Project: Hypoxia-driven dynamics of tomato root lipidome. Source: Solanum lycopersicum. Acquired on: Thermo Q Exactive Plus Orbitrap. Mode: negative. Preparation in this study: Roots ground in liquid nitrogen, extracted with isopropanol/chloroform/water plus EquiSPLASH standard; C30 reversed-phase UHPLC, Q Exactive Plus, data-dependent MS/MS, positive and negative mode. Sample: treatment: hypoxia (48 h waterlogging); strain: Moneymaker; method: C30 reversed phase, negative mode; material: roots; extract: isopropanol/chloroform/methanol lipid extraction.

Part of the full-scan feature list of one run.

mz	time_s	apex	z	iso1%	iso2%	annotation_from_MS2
116.9194	894	5.8e5	-	-	-
132.9221	895	1.8e6	-	-	-
226.9779	895	7.0e5	1	4	-
158.9743	896	6.0e6	1	3	3
115.9192	896	5.5e6	-	-	-
144.9221	896	4.7e6	1	1	2
116.9270	896	3.1e6	-	-	-
100.9321	896	1.2e6	-	-	-
212.9101	896	9.0e5	-	-	-
159.9744	896	6.7e5	-	-	-
116.9194	896	6.3e5	1	7	14
716.5232	906	1.6e6	-	-	-	PE 34:1, C39H76NO8P [M-H]-
717.5266	908	6.7e5	-	-	-
830.5911	908	3.1e6	1	51	15	PC 36:2, C44H84NO8P [M+HCOO]-
132.9220	914	7.3e5	-	-	-
132.9221	917	9.5e5	-	-	-
818.5913	917	1.5e6	1	51	12
742.5390	917	5.8e5	-	-	-
132.9221	923	1.6e6	-	-	-
248.9600	923	7.1e5	-	-	-
100.9321	924	8.7e5	-	-	-
100.9321	928	1.2e6	-	-	-
116.9194	928	6.4e5	-	-	-
116.9270	932	3.0e6	-	-	-
226.9779	932	6.5e5	1	5	-
112.9841	932	3.0e7	1	2	-
187.0966	932	1.1e6	1	8	-
145.0493	932	8.2e5	1	7	-
293.1757	932	6.4e5	1	18	-	C17H25O4-
173.0808	932	6.1e5	1	9	-
742.5389	944	3.6e6	1	46	12
100.9321	953	1.5e6	-	-	-
730.5389	953	9.1e5	1	43	12	PE 35:1, C40H78NO8P [M-H]-
116.9194	953	8.5e5	-	-	-
116.9194	960	7.6e5	-	-	-
116.9194	978	9.4e5	-	-	-
132.9221	980	2.9e6	1	0	3
100.9320	980	1.7e6	-	-	-
258.9005	980	5.9e5	-	-	-
471.3838	990	8.3e5	1	31	7
